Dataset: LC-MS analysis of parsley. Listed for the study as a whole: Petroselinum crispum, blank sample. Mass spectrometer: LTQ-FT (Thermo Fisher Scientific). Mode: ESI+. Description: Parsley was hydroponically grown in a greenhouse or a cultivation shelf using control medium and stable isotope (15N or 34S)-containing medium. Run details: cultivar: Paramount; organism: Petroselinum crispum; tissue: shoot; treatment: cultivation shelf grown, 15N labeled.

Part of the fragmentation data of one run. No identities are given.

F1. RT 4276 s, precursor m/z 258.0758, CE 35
77.008  811, 173.109  473, 196.799  598, 217.002  1653, 229.148  1349, 236.942  1105, 237.935  1223, 239.258  4795, 240.126  1941, 246.015  3228, 246.936  1005, 248.245  499, 248.907  569, 251.012  10000

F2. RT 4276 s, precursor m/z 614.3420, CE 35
247.153  4348, 350.155  5894, 367.154  5439, 368.062  3203, 407.299  3562, 505.824  4575, 553.304  3245, 570.423  7686, 572.282  4446, 577.724  5151, 591.223  4434, 595.723  10000, 596.487  8916, 597.361  5010

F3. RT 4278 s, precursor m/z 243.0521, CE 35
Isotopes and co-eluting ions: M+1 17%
173.162  445, 188.029  974, 206.046  336, 213.993  462, 215.055  336, 216.030  1948, 223.163  376, 225.045  948, 227.964  552, 229.222  989, 230.171  1609, 231.294  2656, 236.014  10000, 237.779  704

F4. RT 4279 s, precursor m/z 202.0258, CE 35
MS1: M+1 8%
146.032  321, 173.972  10000

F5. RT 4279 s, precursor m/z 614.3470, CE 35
268.754  2234, 295.190  3462, 325.218  2993, 366.277  4172, 367.350  2510, 368.082  4783, 552.361  3850, 568.147  3931, 570.444  9985, 585.534  3660, 586.229  2534, 595.454  10000, 596.483  9873, 599.478  2396

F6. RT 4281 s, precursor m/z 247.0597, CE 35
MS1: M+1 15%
216.955  305, 232.040  10000

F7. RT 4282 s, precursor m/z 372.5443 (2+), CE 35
331.103  527, 352.044  10000, 354.269  508, 355.246  552, 358.086  304, 359.828  356, 360.806  328

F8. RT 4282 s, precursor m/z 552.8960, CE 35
306.776  1969, 322.325  1743, 335.206  1794, 336.120  5210, 337.202  7090, 443.952  1740, 444.884  3020, 492.775  2563, 516.675  3047, 521.262  2006, 524.852  1744, 534.097  6655, 535.230  10000, 536.685  1873

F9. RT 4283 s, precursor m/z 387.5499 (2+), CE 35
246.029  569, 247.117  460, 278.919  714, 279.828  515, 341.411  363, 345.926  403, 367.042  10000, 369.194  1918, 370.310  387, 375.337  1228, 379.016  616

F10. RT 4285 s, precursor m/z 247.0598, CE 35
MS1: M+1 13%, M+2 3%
217.112  311, 232.006  10000

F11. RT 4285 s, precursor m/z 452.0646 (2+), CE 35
344.228  10000, 352.812  2537, 354.331  383, 364.510  307

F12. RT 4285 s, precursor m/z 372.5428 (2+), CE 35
331.194  560, 352.042  10000, 354.370  607, 355.467  349, 360.663  362

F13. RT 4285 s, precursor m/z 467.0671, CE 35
359.130  10000, 367.890  372

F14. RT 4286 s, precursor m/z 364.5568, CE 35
344.147  10000, 346.186  397, 347.186  466, 356.096  338

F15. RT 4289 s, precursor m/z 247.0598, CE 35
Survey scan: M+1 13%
217.164  306, 232.022  10000

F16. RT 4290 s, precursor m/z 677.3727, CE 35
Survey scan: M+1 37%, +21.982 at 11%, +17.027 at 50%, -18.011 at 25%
363.263  1888, 424.152  1890, 515.721  1272, 555.488  1599, 577.234  1538, 591.307  1512, 597.016  1371, 631.697  1532, 634.253  2330, 641.262  3123, 645.201  4155, 659.290  10000, 660.808  1398, 668.697  2617

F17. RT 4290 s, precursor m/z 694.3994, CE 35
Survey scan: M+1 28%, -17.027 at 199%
209.117  1820, 223.161  1570, 419.407  2502, 467.537  2316, 476.486  1344, 521.330  3230, 522.571  1621, 632.033  1376, 657.868  1823, 658.968  3000, 661.739  3005, 675.439  10000, 676.353  5562, 676.969  2142

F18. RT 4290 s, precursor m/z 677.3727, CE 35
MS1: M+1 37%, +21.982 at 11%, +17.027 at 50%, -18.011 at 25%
339.714  1995, 511.304  1927, 531.760  1757, 546.642  1914, 553.314  1649, 573.649  1659, 606.008  4185, 622.684  2194, 629.176  2629, 632.486  3105, 646.383  1896, 659.642  3049, 660.360  10000, 661.384  2300

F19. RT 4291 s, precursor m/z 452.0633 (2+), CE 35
344.271  10000, 352.635  1936, 353.372  834

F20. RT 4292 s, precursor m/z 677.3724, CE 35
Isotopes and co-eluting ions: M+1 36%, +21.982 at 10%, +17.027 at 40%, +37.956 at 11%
373.743  1141, 411.245  887, 458.716  587, 485.202  795, 505.482  798, 569.578  618, 577.250  710, 595.569  630, 645.472  1422, 647.515  570, 649.350  750, 655.870  2015, 659.387  10000, 660.372  1500

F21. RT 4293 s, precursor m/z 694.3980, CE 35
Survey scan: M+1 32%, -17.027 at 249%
385.164  2439, 436.927  2279, 465.906  1534, 468.465  1512, 481.451  1753, 568.101  1843, 611.482  3032, 616.333  1473, 641.680  1914, 661.345  1771, 662.321  1663, 676.139  10000, 676.821  9097, 685.831  5791

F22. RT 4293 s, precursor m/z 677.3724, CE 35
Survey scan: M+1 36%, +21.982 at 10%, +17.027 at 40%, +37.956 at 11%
361.139  4365, 433.366  7222, 515.964  7251, 520.890  3730, 569.806  3547, 585.238  3809, 597.153  10000, 602.285  5366, 614.192  4004, 628.277  4849, 646.442  3872, 655.552  4929, 659.371  7319, 660.291  7021

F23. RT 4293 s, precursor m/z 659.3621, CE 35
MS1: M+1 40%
261.309  1549, 333.284  1724, 335.385  7197, 351.305  3772, 369.314  4084, 377.313  2454, 387.265  1932, 419.324  1802, 425.417  1398, 443.360  8071, 461.350  6709, 479.383  10000, 497.331  2695, 641.459  1493

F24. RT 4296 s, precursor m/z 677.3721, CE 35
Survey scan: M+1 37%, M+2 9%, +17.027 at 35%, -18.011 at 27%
290.258  3359, 365.175  2817, 401.198  3962, 481.253  3643, 493.492  5649, 537.682  4500, 590.930  3142, 597.084  4536, 617.615  2881, 619.600  3911, 628.179  2756, 641.413  5400, 652.924  5854, 659.474  10000

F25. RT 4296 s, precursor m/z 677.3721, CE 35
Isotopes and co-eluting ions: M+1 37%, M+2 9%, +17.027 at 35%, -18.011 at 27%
289.151  1293, 297.355  1031, 448.829  2260, 465.263  1135, 517.846  1085, 543.497  3284, 549.627  1055, 552.493  1050, 569.560  1367, 620.400  1548, 634.309  4167, 646.589  1821, 660.243  10000, 663.193  1035

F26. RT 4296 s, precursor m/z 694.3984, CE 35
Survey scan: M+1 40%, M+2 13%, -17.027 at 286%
337.255  3340, 363.440  4670, 385.170  7842, 453.450  3843, 532.643  5596, 556.216  3462, 561.360  3853, 577.729  4238, 597.459  3452, 603.041  3281, 621.416  3499, 634.011  4163, 676.480  10000, 685.302  3591

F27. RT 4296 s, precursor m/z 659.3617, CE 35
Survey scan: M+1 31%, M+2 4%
261.285  1646, 327.196  1946, 335.343  8608, 351.333  3411, 369.309  4824, 377.414  3254, 387.345  2092, 405.350  1581, 419.314  2341, 425.347  1794, 443.353  10000, 461.346  7290, 479.308  9956, 497.329  3884

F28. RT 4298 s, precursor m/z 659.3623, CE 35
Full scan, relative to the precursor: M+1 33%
261.280  2330, 333.340  2065, 335.266  8970, 351.357  3843, 369.355  4607, 377.342  3250, 387.292  2605, 405.371  1683, 419.396  2047, 425.324  1862, 443.420  10000, 461.422  7017, 479.407  9062, 497.311  3877

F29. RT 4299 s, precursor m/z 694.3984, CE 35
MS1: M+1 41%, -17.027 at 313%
369.367  1766, 385.232  4360, 453.142  1652, 459.197  2100, 474.367  1877, 520.909  1687, 522.112  2062, 523.351  2603, 565.532  1737, 586.646  1626, 607.432  1736, 663.522  3342, 676.915  3931, 677.639  10000

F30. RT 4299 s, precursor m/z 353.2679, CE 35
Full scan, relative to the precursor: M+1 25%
149.074  400, 163.169  486, 173.120  359, 177.198  345, 187.159  345, 243.243  3318, 253.124  377, 261.267  10000, 279.181  809, 317.325  483, 335.366  5186

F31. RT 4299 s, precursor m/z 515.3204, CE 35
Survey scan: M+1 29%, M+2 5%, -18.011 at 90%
258.247  1205, 349.231  677, 353.262  2001, 358.410  2404, 359.258  1686, 395.230  835, 405.199  897, 406.868  563, 434.259  609, 455.337  767, 461.360  2052, 471.451  900, 479.264  1742, 497.304  10000

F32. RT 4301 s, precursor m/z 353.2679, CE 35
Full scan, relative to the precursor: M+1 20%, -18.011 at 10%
135.141  302, 149.154  338, 159.106  366, 163.170  627, 173.166  474, 177.161  380, 187.176  320, 243.174  3354, 261.222  10000, 279.275  950, 317.316  578, 335.341  5850

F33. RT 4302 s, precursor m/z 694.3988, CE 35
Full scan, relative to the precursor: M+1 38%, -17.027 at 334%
216.844  4583, 321.347  9849, 357.259  8418, 358.343  4165, 365.246  5630, 493.304  4622, 501.175  4285, 508.260  10000, 526.667  5308, 595.028  4082, 606.441  4272, 659.371  6475, 677.059  6646, 680.719  9692

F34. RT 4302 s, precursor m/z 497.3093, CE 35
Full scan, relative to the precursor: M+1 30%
243.218  1086, 261.257  2072, 303.380  940, 327.318  861, 333.382  884, 335.271  10000, 351.353  2183, 369.314  1953, 377.460  931, 387.391  1255, 405.228  1072, 443.454  3311, 461.318  2681, 479.325  5068

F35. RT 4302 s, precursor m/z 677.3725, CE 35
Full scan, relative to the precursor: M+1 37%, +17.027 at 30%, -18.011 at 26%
226.091  1810, 371.331  2290, 437.786  1821, 461.299  1802, 463.235  5430, 493.603  1884, 543.274  1710, 549.291  1924, 593.175  1719, 597.859  3489, 621.570  1659, 635.242  4612, 661.397  10000, 670.333  2542

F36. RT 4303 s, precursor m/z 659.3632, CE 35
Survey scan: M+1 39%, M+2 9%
261.252  1957, 303.271  1414, 335.268  9185, 351.301  3269, 369.311  4163, 377.301  3230, 387.309  1864, 405.331  1497, 419.372  1869, 425.386  2322, 443.362  10000, 461.353  7886, 479.340  9731, 497.362  3899

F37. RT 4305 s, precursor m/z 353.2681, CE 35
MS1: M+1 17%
149.156  418, 159.062  314, 163.161  600, 173.067  496, 177.144  433, 187.170  366, 243.195  3850, 261.198  10000, 263.207  412, 279.205  881, 317.345  673, 335.262  5088

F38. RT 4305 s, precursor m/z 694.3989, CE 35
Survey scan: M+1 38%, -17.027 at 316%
307.165  2008, 477.414  2023, 515.720  2646, 521.617  2224, 533.448  1710, 537.327  1653, 565.169  2832, 599.429  1921, 607.288  2979, 617.522  1709, 650.785  1649, 659.245  3242, 665.933  2146, 677.447  10000

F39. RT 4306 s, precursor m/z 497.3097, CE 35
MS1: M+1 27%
173.117  909, 243.120  1082, 261.237  1791, 317.358  853, 333.308  931, 335.283  10000, 351.340  1925, 369.321  2170, 387.307  858, 405.374  945, 425.352  727, 443.424  3774, 461.370  2678, 479.336  4482

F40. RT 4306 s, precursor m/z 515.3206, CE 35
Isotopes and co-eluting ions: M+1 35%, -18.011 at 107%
353.340  1165, 358.247  1033, 377.091  549, 407.438  1146, 419.414  1046, 423.182  643, 437.270  602, 443.513  739, 449.797  691, 461.292  1017, 469.422  692, 471.207  1261, 479.149  2244, 497.374  10000

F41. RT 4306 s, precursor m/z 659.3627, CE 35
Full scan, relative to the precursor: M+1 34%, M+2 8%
261.127  1642, 335.285  7676, 341.273  1174, 351.299  3423, 369.302  3948, 377.339  2561, 387.406  2292, 419.429  1338, 443.353  9531, 444.326  1326, 461.368  6401, 479.301  10000, 480.287  1619, 497.329  3604

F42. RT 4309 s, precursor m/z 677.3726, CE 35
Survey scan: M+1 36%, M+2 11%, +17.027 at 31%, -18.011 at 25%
339.383  919, 425.269  844, 453.302  1188, 463.286  1210, 526.015  928, 535.532  1004, 544.545  1326, 549.335  1442, 585.005  909, 619.791  1703, 632.416  832, 647.174  1299, 661.467  10000, 662.409  1356

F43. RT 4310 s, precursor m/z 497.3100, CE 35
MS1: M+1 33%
173.202  797, 243.142  1049, 261.264  1680, 303.249  1023, 317.385  825, 335.336  10000, 351.266  1619, 369.283  1860, 377.407  933, 387.259  791, 405.390  881, 443.430  3735, 461.333  2316, 479.313  4722

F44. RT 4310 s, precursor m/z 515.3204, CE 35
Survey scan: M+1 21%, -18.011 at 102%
353.197  1732, 358.306  2734, 385.295  1168, 405.401  1108, 407.401  2134, 419.325  2019, 423.443  1071, 434.131  1416, 441.094  805, 443.373  1091, 459.402  869, 469.793  1158, 479.278  1792, 497.159  10000

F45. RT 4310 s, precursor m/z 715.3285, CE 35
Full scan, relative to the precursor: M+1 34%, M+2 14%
293.131  3635, 321.230  3125, 388.457  1895, 437.272  2900, 455.192  6445, 457.868  2013, 483.674  1827, 539.485  2357, 544.104  1907, 552.256  2319, 553.360  10000, 634.580  4873, 696.484  3423, 697.468  9224

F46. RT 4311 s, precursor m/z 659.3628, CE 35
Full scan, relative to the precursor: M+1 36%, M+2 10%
261.214  2277, 335.302  9390, 336.330  2052, 351.271  3569, 369.394  3862, 377.365  2927, 443.338  10000, 444.365  4734, 461.335  5620, 462.513  2169, 479.344  9370, 480.496  4336, 497.231  3694, 641.485  2522

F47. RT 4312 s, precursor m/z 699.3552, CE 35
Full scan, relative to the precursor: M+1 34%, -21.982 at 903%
365.241  539, 537.440  10000, 538.473  909

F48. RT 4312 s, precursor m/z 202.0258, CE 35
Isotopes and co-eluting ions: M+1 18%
146.041  359, 173.960  10000

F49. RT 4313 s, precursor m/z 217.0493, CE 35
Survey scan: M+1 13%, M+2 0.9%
172.999  1076, 174.109  1580, 189.230  305, 190.041  381, 201.961  7793, 203.026  10000

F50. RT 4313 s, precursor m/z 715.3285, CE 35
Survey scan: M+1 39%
261.237  2524, 320.965  4229, 376.284  3643, 380.949  2693, 443.155  2927, 455.220  2812, 549.816  6226, 553.411  7598, 571.490  2646, 628.916  2654, 679.663  2585, 696.549  7861, 697.355  10000, 698.768  3345

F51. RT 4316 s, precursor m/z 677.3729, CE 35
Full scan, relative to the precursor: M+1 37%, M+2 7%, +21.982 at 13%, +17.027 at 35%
271.171  2106, 312.291  1682, 436.447  1875, 497.672  2646, 506.533  1558, 515.310  3655, 570.624  2124, 633.248  1958, 641.480  1926, 645.366  2053, 658.759  5659, 659.463  10000, 660.610  1770, 661.411  1932

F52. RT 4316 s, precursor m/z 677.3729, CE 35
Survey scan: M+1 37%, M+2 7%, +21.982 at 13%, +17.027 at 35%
354.237  2849, 369.277  4434, 503.423  2783, 558.056  2830, 590.732  3008, 606.112  6123, 643.939  10000, 646.316  6665, 650.749  3813, 657.272  3293, 659.525  7515, 660.515  4995, 662.017  3118, 669.280  3606

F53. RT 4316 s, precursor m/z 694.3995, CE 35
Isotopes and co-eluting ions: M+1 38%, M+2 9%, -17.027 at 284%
453.415  6909, 467.546  3479, 481.308  4702, 507.302  2469, 521.680  4380, 549.908  3877, 576.796  2324, 585.672  2917, 620.822  4717, 644.250  2452, 659.025  3728, 661.918  3389, 675.506  7056, 676.319  10000

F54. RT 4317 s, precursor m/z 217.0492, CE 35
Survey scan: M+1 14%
173.034  1442, 174.024  1141, 189.080  367, 190.036  351, 202.013  10000, 203.017  7910

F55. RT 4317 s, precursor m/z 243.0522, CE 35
121.030  710, 132.935  910, 135.073  750, 144.996  1043, 159.030  730, 173.014  1432, 178.914  746, 187.120  1686, 196.997  989, 201.159  1580, 202.013  1689, 207.140  906, 215.164  2913, 225.118  10000

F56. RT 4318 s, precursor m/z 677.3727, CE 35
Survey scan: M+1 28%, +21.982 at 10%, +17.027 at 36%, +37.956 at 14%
438.397  1766, 459.426  1881, 509.580  1318, 523.401  1812, 568.971  2612, 587.157  1459, 605.408  1383, 633.540  3857, 634.462  1697, 641.255  1333, 645.085  2219, 649.364  1575, 658.852  7310, 659.570  10000

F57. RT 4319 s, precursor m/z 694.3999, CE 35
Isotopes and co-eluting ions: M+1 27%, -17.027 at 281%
365.228  2064, 468.478  2133, 481.421  2922, 549.479  2517, 551.453  1738, 646.562  1849, 649.846  2020, 657.562  3206, 667.046  4275, 669.875  2654, 673.126  1713, 675.671  4329, 676.557  10000, 684.940  2186

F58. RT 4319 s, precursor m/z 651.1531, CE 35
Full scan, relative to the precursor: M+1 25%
271.142  10000, 402.998  381, 433.073  667, 475.029  333, 519.153  6079, 565.156  545, 632.320  385, 633.400  348

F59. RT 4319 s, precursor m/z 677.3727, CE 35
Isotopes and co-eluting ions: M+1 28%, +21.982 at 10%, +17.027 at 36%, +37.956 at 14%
293.119  2484, 530.216  2607, 543.570  4534, 582.013  2471, 586.164  4514, 634.124  3850, 637.406  3035, 640.996  5332, 642.247  2971, 646.259  7495, 659.576  10000, 660.447  8784, 666.234  2673, 669.589  4634

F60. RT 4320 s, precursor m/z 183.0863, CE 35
68.924  331, 111.024  309, 129.025  1133, 141.900  1036, 146.987  5972, 164.994  10000

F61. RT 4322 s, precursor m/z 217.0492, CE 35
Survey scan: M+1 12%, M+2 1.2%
173.005  1539, 188.972  411, 202.010  10000

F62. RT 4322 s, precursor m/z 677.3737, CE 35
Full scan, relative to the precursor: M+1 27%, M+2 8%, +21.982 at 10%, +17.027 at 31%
387.196  821, 505.125  1718, 507.276  1196, 515.574  1591, 525.063  1042, 539.221  1622, 616.125  1401, 619.912  1129, 641.128  2610, 644.612  2181, 645.445  3413, 658.610  2286, 659.477  10000, 662.948  941

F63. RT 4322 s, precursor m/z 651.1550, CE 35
271.065  10000, 433.134  646, 519.189  6797, 565.237  479, 633.227  454

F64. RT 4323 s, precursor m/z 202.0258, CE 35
145.955  405, 173.978  10000

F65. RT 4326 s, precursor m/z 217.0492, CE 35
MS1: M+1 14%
173.074  1400, 188.937  506, 202.005  10000

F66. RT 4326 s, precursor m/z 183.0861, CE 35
69.028  345, 110.973  315, 129.016  1321, 141.956  869, 147.047  6226, 164.986  10000

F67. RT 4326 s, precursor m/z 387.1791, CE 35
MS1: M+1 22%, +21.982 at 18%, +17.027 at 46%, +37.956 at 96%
118.997  1758, 126.954  1576, 136.999  363, 145.062  412, 201.013  10000, 232.979  942, 245.137  725, 263.064  2314, 265.171  2042, 281.040  4175, 327.217  518, 355.259  359, 369.270  1818

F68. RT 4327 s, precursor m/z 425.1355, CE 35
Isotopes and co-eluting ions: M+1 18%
219.058  1027, 232.901  969, 325.126  1625, 349.098  1108, 365.294  1968, 367.326  2102, 368.403  1021, 377.957  1744, 388.455  1133, 389.240  1006, 393.154  1060, 406.253  5503, 407.398  10000, 409.379  963

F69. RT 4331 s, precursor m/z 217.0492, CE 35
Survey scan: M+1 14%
173.018  1403, 189.086  580, 201.980  10000

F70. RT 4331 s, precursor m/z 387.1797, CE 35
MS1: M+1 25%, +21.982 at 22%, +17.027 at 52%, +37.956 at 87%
118.967  1587, 127.013  2286, 137.012  846, 144.963  662, 201.038  10000, 203.146  406, 233.000  1222, 244.980  798, 263.118  2854, 265.134  1855, 281.099  5171, 327.219  348, 355.133  395, 369.350  1052

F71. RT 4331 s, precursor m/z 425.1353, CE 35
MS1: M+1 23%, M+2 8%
217.136  1114, 297.058  1134, 298.350  1351, 304.363  2881, 316.343  1656, 321.126  1589, 332.097  1116, 335.282  1101, 347.092  1538, 365.249  1973, 383.166  1060, 389.061  1549, 406.373  6411, 407.315  10000

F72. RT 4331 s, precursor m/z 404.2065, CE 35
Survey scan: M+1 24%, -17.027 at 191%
376.185  300, 387.061  10000

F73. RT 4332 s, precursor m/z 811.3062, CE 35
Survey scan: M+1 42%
534.754  1549, 604.946  1437, 611.605  1459, 617.794  1912, 647.313  1674, 677.558  2510, 683.026  1545, 750.659  1798, 758.515  1295, 777.388  1562, 784.760  1722, 792.614  10000, 793.558  6714, 795.223  2393

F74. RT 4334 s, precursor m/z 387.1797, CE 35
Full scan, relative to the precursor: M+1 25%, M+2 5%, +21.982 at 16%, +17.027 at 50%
118.931  2489, 127.045  2810, 137.099  381, 144.994  865, 201.131  10000, 203.131  468, 233.061  1420, 245.129  1549, 263.039  4299, 265.181  2443, 281.161  7100, 327.148  425, 355.174  417, 369.391  1119

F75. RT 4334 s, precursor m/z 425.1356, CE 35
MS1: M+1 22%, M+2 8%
262.192  4231, 298.680  1454, 304.324  4668, 323.337  1364, 327.183  2092, 334.402  3232, 379.250  4299, 388.260  2534, 389.251  5425, 390.340  1877, 396.354  1313, 407.114  10000, 410.403  3933, 416.758  3484

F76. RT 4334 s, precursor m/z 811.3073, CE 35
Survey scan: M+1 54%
599.403  2240, 643.318  2959, 644.378  2349, 677.400  3481, 680.712  2822, 717.750  2615, 723.142  4307, 726.780  6265, 749.765  4446, 775.818  2876, 784.021  6758, 786.018  3210, 792.718  3391, 793.432  10000

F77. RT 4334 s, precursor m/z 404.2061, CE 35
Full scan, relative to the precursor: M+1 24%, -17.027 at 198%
387.070  10000

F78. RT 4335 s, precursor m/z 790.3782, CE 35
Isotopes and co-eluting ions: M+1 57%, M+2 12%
271.051  1365, 440.856  1266, 497.068  1387, 525.366  1262, 591.082  1472, 627.363  1880, 634.357  2141, 647.627  4185, 656.609  1543, 685.698  2363, 762.612  3374, 767.707  1367, 772.552  10000, 781.286  1366

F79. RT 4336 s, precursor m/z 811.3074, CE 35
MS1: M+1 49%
317.095  2076, 425.289  4602, 441.332  2130, 560.300  3274, 563.016  4360, 584.063  1953, 626.380  2969, 646.478  1862, 648.425  2419, 698.534  2362, 735.752  2017, 778.746  3059, 792.293  5410, 793.326  10000

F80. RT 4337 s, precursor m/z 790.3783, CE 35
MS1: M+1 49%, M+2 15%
429.263  5464, 627.443  5591, 628.523  10000, 647.700  9976, 670.329  5649, 692.364  5503, 698.510  7144, 709.334  5679, 710.861  5718, 744.606  6572, 757.880  9609, 771.439  8657, 772.433  8584, 773.396  7568

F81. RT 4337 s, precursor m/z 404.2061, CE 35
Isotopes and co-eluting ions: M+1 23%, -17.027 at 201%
387.041  10000

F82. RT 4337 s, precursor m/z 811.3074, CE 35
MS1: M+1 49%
425.385  5332, 569.578  9019, 613.687  4280, 671.420  4514, 716.347  4546, 731.746  4341, 733.316  6636, 767.650  4180, 780.622  10000, 783.888  4128, 788.338  7031, 793.137  8857, 793.958  9863, 797.410  4097

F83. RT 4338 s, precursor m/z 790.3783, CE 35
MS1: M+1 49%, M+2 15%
483.330  3320, 532.891  2874, 543.491  2832, 573.710  2031, 629.586  4104, 633.563  1837, 720.285  2494, 723.711  2703, 737.839  2371, 755.553  1758, 757.411  1727, 758.622  2849, 767.457  2336, 773.273  10000

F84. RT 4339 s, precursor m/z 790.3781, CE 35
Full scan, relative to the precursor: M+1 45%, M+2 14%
353.185  2761, 395.211  3652, 573.630  4856, 647.777  6699, 648.761  5264, 650.456  3735, 672.609  2347, 693.444  6240, 707.397  2495, 726.642  3250, 728.889  4907, 757.476  6572, 772.002  10000, 772.703  2993

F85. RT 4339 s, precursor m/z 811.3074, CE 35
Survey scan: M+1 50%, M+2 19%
421.190  4778, 425.865  6567, 555.393  4172, 597.290  4250, 618.339  7793, 637.374  4949, 646.186  4851, 648.376  6108, 679.532  4688, 721.454  4475, 765.561  6831, 793.273  10000, 794.029  4507, 794.834  8667

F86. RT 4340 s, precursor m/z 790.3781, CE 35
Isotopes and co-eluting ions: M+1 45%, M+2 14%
545.295  1548, 549.155  1321, 573.798  1727, 601.604  1335, 615.598  2260, 648.615  3140, 649.435  1429, 684.808  2150, 712.553  2069, 717.578  2795, 747.835  1348, 757.703  1697, 763.399  1354, 773.480  10000

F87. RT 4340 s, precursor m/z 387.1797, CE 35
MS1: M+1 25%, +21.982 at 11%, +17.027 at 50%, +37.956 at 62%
118.928  3579, 119.950  1923, 127.010  5488, 145.015  2822, 201.045  6128, 202.146  10000, 232.995  2322, 263.015  5547, 264.069  8193, 265.126  2177, 266.109  4084, 281.079  7505, 282.081  8135, 370.238  2727

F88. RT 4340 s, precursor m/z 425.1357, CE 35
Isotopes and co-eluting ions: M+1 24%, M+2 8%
220.208  2423, 267.054  1636, 277.241  2095, 302.236  5254, 305.185  3491, 326.271  1536, 363.173  2598, 366.002  1786, 385.167  1885, 393.163  3130, 407.419  10000, 408.378  4365, 416.745  2112, 417.377  2017

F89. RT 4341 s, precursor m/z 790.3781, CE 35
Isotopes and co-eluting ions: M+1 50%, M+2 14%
451.237  3293, 591.138  7163, 611.346  3423, 628.454  5088, 629.619  4250, 639.516  4636, 649.370  3354, 700.317  3403, 718.352  5303, 724.800  4058, 744.645  3967, 759.691  4038, 772.675  3474, 773.532  10000

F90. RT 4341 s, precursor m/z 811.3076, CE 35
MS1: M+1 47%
425.170  3652, 625.840  3264, 647.830  1709, 670.097  6294, 691.017  1903, 739.651  2231, 751.039  1677, 752.383  3391, 767.435  3804, 776.268  3247, 792.245  3767, 793.461  10000, 794.471  3962, 795.593  2749

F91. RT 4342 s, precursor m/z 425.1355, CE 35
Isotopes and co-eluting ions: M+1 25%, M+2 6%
183.198  2000, 237.069  3206, 239.814  2429, 305.850  2180, 337.114  2729, 365.352  8569, 367.198  2974, 368.207  2325, 369.187  2465, 379.416  2460, 382.880  2045, 408.205  3044, 412.392  2245, 417.217  10000
